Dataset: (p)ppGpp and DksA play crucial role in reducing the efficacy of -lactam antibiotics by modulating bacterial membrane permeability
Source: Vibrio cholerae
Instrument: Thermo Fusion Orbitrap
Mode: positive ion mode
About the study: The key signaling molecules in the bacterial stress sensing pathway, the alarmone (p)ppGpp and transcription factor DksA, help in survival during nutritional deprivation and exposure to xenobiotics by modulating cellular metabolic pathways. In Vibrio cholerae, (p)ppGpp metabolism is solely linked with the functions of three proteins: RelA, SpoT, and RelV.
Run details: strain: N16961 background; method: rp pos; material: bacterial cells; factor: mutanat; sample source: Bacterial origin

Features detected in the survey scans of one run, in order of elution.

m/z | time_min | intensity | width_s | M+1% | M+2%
299.085 | 1.08 | 9.6e3 | 18 | - | -
165.007 | 1.08 | 8.5e3 | 9 | - | -
208.979 | 1.08 | 5.2e3 | 7 | - | -
235.154 | 1.08 | 4.3e3 | 14 | - | -
237.079 | 1.11 | 1.2e4 | 44 | - | -
404.127 | 1.11 | 5.9e3 | 23 | - | -
119.070 | 1.11 | 5.5e3 | 60 | - | -
136.062 | 1.14 | 4.7e4 | 11 | - | -
130.965 | 1.14 | 1.5e4 | 19 | - | -
392.337 | 1.14 | 1.1e4 | 7 | - | -
499.118 | 1.14 | 8.0e3 | 11 | - | -
153.054 | 1.17 | 2.4e4 | 7 | - | -
266.087 | 1.17 | 1.7e4 | 20 | - | -
130.086 | 1.17 | 1.7e4 | 27 | - | -
342.007 | 1.17 | 4.6e3 | 19 | - | -
136.105 | 1.17 | 4.1e3 | 53 | - | -
245.077 | 1.20 | 1.8e4 | 11 | - | -
259.092 | 1.20 | 1.8e4 | 11 | - | -
167.107 | 1.20 | 1.5e4 | 97 | - | -
141.091 | 1.20 | 1.3e4 | 21 | - | -
189.087 | 1.20 | 9.7e3 | 9 | - | -
307.034 | 1.20 | 9.4e3 | 7 | - | -
301.151 | 1.20 | 6.6e3 | 11 | - | -
165.127 | 1.20 | 5.3e3 | 41 | - | -
146.092 | 1.20 | 5.2e3 | 7 | - | -
115.050 | 1.20 | 4.8e3 | 9 | - | -
242.220 | 1.20 | 3.9e3 | 16 | - | -
364.065 | 1.22 | 3.8e4 | 12 | - | -
217.082 | 1.22 | 3.7e4 | 12 | - | -
205.071 | 1.22 | 3.7e4 | 9 | - | -
196.987 | 1.22 | 3.4e4 | 9 | - | -
214.998 | 1.22 | 3.1e4 | 9 | - | -
285.041 | 1.22 | 2.6e4 | 7 | - | -
187.060 | 1.22 | 2.6e4 | 9 | - | -
212.959 | 1.22 | 2.6e4 | 9 | - | -
267.059 | 1.22 | 2.1e4 | 9 | - | -
441.111 | 1.22 | 1.9e4 | 20 | - | -
243.978 | 1.22 | 1.7e4 | 9 | - | -
199.020 | 1.22 | 1.6e4 | 7 | - | -
211.069 | 1.22 | 1.5e4 | 9 | - | -
219.134 | 1.22 | 1.3e4 | 7 | - | -
257.957 | 1.22 | 7.9e3 | 7 | - | -
109.029 | 1.22 | 7.3e3 | 7 | - | -
129.066 | 1.22 | 5.4e3 | 41 | - | -
652.053 | 1.22 | 4.8e3 | 11 | - | -
280.097 | 1.22 | 4.7e3 | 34 | - | -
184.058 | 1.22 | 4.5e3 | 11 | - | -
163.039 | 1.22 | 3.8e3 | 16 | - | -
240.108 | 1.25 | 4.0e4 | 9 | - | -
467.137 | 1.25 | 3.8e4 | 7 | - | -
135.017 | 1.25 | 1.6e4 | 7 | - | -
192.159 | 1.25 | 1.4e4 | 12 | - | -
370.052 | 1.25 | 1.1e4 | 20 | - | -
288.069 | 1.25 | 6.9e3 | 18 | - | -
320.145 | 1.25 | 6.7e3 | 7 | - | -
285.243 | 1.25 | 5.3e3 | 44 | - | -
131.107 | 1.25 | 5.1e3 | 12 | - | -
464.131 | 1.25 | 4.4e3 | 23 | - | -
176.055 | 1.28 | 3.4e4 | 11 | - | -
198.037 | 1.28 | 3.3e4 | 9 | - | -
271.090 | 1.28 | 1.3e4 | 12 | - | -
172.977 | 1.28 | 1.1e4 | 57 | - | -
239.064 | 1.28 | 7.5e3 | 11 | - | -
382.172 | 1.28 | 5.1e3 | 11 | - | -
373.080 | 1.28 | 5.1e3 | 7 | - | -
143.997 | 1.28 | 4.3e3 | 11 | - | -
320.316 | 1.31 | 2.0e4 | 193 | - | -
158.045 | 1.31 | 9.5e3 | 18 | - | -
159.065 | 1.31 | 4.6e3 | 21 | - | -
278.233 | 1.31 | 3.9e3 | 18 | - | -
168.066 | 1.34 | 3.1e4 | 12 | - | -
125.036 | 1.34 | 2.3e4 | 7 | - | -
330.073 | 1.34 | 2.3e4 | 11 | - | -
286.090 | 1.34 | 1.9e4 | 11 | - | -
332.280 | 1.34 | 5.0e3 | 21 | - | -
112.084 | 1.34 | 4.0e3 | 9 | - | -
161.981 | 1.34 | 3.9e3 | 11 | - | -
148.043 | 1.37 | 2.0e4 | 11 | - | -
130.965 | 1.37 | 1.9e4 | 16 | - | -
398.290 | 1.37 | 1.2e4 | 7 | - | -
96.045 | 1.37 | 8.4e3 | 7 | - | -
221.059 | 1.37 | 8.4e3 | 16 | - | -
166.053 | 1.37 | 5.7e3 | 7 | - | -
151.057 | 1.37 | 5.7e3 | 7 | - | -
362.139 | 1.37 | 3.7e3 | 11 | - | -
104.053 | 1.40 | 3.5e4 | 9 | - | -
172.040 | 1.40 | 1.2e4 | 9 | - | -
246.097 | 1.40 | 6.7e3 | 9 | - | -
225.196 | 1.40 | 6.3e3 | 85 | - | -
161.117 | 1.40 | 5.0e3 | 14 | - | -
299.126 | 1.40 | 4.8e3 | 20 | - | -
680.110 | 1.43 | 2.9e4 | 18 | 26 | -
123.055 | 1.43 | 2.6e4 | 12 | - | -
251.070 | 1.43 | 1.4e4 | 11 | - | -
303.166 | 1.43 | 9.2e3 | 11 | - | -
131.034 | 1.43 | 7.9e3 | 9 | - | -
235.154 | 1.43 | 6.8e3 | 14 | - | -
378.950 | 1.43 | 5.3e3 | 35 | - | -
251.237 | 1.43 | 4.2e3 | 11 | - | -
115.050 | 1.43 | 3.9e3 | 12 | - | -
323.996 | 1.43 | 3.6e3 | 11 | - | -
211.133 | 1.43 | 3.6e3 | 12 | - | -
165.091 | 1.46 | 3.5e4 | 57 | - | -
148.976 | 1.46 | 3.5e4 | 43 | - | -
171.026 | 1.46 | 1.2e4 | 7 | - | -
702.092 | 1.46 | 9.4e3 | 16 | - | -
276.108 | 1.46 | 8.4e3 | 14 | - | -
236.077 | 1.46 | 7.4e3 | 11 | - | -
255.172 | 1.46 | 5.8e3 | 25 | - | -
241.180 | 1.46 | 5.2e3 | 27 | - | -
239.149 | 1.46 | 3.9e3 | 11 | - | -
220.082 | 1.49 | 1.7e4 | 12 | - | -
113.964 | 1.49 | 4.8e3 | 12 | - | -
160.097 | 1.49 | 4.7e3 | 14 | - | -
141.055 | 1.49 | 4.4e3 | 19 | - | -
365.069 | 1.49 | 4.2e3 | 14 | - | -
194.162 | 1.49 | 4.1e3 | 14 | - | -
306.300 | 1.52 | 1.4e4 | 30 | - | -
221.084 | 1.52 | 7.7e3 | 193 | - | -
218.220 | 1.52 | 6.1e3 | 46 | - | -
223.160 | 1.52 | 5.9e3 | 53 | - | -
195.138 | 1.52 | 5.9e3 | 90 | - | -
112.051 | 1.52 | 5.8e3 | 11 | - | -
236.209 | 1.52 | 5.1e3 | 14 | - | -
227.164 | 1.52 | 5.0e3 | 18 | - | -
179.107 | 1.52 | 4.9e3 | 55 | - | -
279.272 | 1.52 | 3.8e3 | 23 | - | -
241.253 | 1.52 | 3.2e3 | 30 | - | -
216.171 | 1.55 | 1.6e4 | 9 | - | -
261.037 | 1.55 | 1.6e4 | 9 | - | -
277.249 | 1.55 | 9.3e3 | 16 | - | -
248.967 | 1.55 | 5.5e3 | 12 | - | -
376.260 | 1.55 | 5.4e3 | 99 | - | -
109.029 | 1.55 | 4.6e3 | 12 | - | -
104.071 | 1.55 | 4.3e3 | 11 | - | -
431.086 | 1.55 | 3.9e3 | 12 | - | -
201.112 | 1.55 | 3.9e3 | 14 | - | -
205.071 | 1.58 | 4.3e4 | 11 | - | -
240.108 | 1.58 | 3.1e4 | 9 | - | -
205.118 | 1.58 | 2.1e4 | 12 | - | -
187.060 | 1.58 | 1.9e4 | 11 | - | -
307.034 | 1.58 | 1.2e4 | 9 | - | -
175.024 | 1.58 | 8.0e3 | 11 | - | -
125.133 | 1.58 | 7.9e3 | 96 | - | -
236.998 | 1.58 | 7.8e3 | 11 | - | -
375.102 | 1.58 | 5.7e3 | 32 | - | -
139.039 | 1.58 | 4.5e3 | 85 | - | -
107.001 | 1.58 | 4.1e3 | 9 | - | -
210.061 | 1.61 | 2.2e4 | 9 | - | -
133.101 | 1.61 | 1.4e4 | 122 | - | -
139.148 | 1.61 | 1.1e4 | 230 | - | -
147.029 | 1.61 | 8.7e3 | 11 | - | -
245.077 | 1.61 | 8.0e3 | 12 | - | -
74.068 | 1.61 | 6.3e3 | 60 | - | -
159.113 | 1.61 | 5.9e3 | 66 | - | -
207.211 | 1.61 | 5.2e3 | 28 | - | -
175.148 | 1.61 | 4.3e3 | 67 | - | -
96.089 | 1.61 | 4.1e3 | 53 | - | -
203.143 | 1.61 | 3.8e3 | 32 | - | -
381.102 | 1.64 | 3.2e4 | 7 | - | -
216.171 | 1.64 | 1.7e4 | 11 | - | -
76.039 | 1.64 | 8.4e3 | 340 | - | -
225.183 | 1.64 | 6.9e3 | 50 | - | -
129.054 | 1.64 | 6.5e3 | 67 | - | -
291.951 | 1.64 | 6.4e3 | 7 | - | -
174.128 | 1.64 | 4.7e3 | 80 | - | -
274.081 | 1.67 | 1.8e4 | 7 | - | -
129.018 | 1.67 | 1.4e4 | 12 | - | -
419.263 | 1.67 | 1.2e4 | 11 | - | -
250.130 | 1.67 | 1.1e4 | 9 | - | -
276.987 | 1.67 | 9.0e3 | 12 | - | -
253.253 | 1.67 | 7.1e3 | 221 | - | -
138.043 | 1.70 | 4.9e4 | 11 | - | -
175.002 | 1.70 | 4.8e4 | 12 | - | -
247.129 | 1.70 | 2.8e4 | 12 | - | -
433.279 | 1.70 | 2.0e4 | 12 | - | -
130.965 | 1.70 | 2.0e4 | 16 | - | -
296.064 | 1.70 | 1.7e4 | 9 | - | -
311.040 | 1.70 | 1.4e4 | 11 | - | -
224.078 | 1.70 | 1.4e4 | 18 | - | -
275.135 | 1.70 | 1.3e4 | 16 | - | -
333.064 | 1.70 | 1.1e4 | 7 | - | -
362.980 | 1.70 | 1.0e4 | 7 | - | -
182.104 | 1.70 | 9.2e3 | 12 | - | -
357.037 | 1.70 | 7.4e3 | 7 | - | -
411.297 | 1.70 | 6.5e3 | 7 | - | -
160.025 | 1.70 | 5.7e3 | 9 | - | -
119.035 | 1.70 | 5.6e3 | 7 | - | -
253.015 | 1.70 | 5.1e3 | 7 | - | -
173.080 | 1.70 | 4.5e3 | 16 | - | -
257.211 | 1.70 | 3.9e3 | 25 | - | -
267.232 | 1.70 | 3.9e3 | 27 | - | -
234.097 | 1.73 | 1.8e4 | 16 | - | -
477.042 | 1.73 | 1.8e4 | 11 | - | -
220.998 | 1.73 | 1.2e4 | 9 | - | -
298.115 | 1.73 | 9.6e3 | 11 | - | -
224.114 | 1.73 | 9.4e3 | 11 | - | -
397.281 | 1.73 | 6.2e3 | 7 | - | -
197.116 | 1.73 | 5.4e3 | 32 | - | -
640.045 | 1.73 | 3.9e3 | 28 | - | -
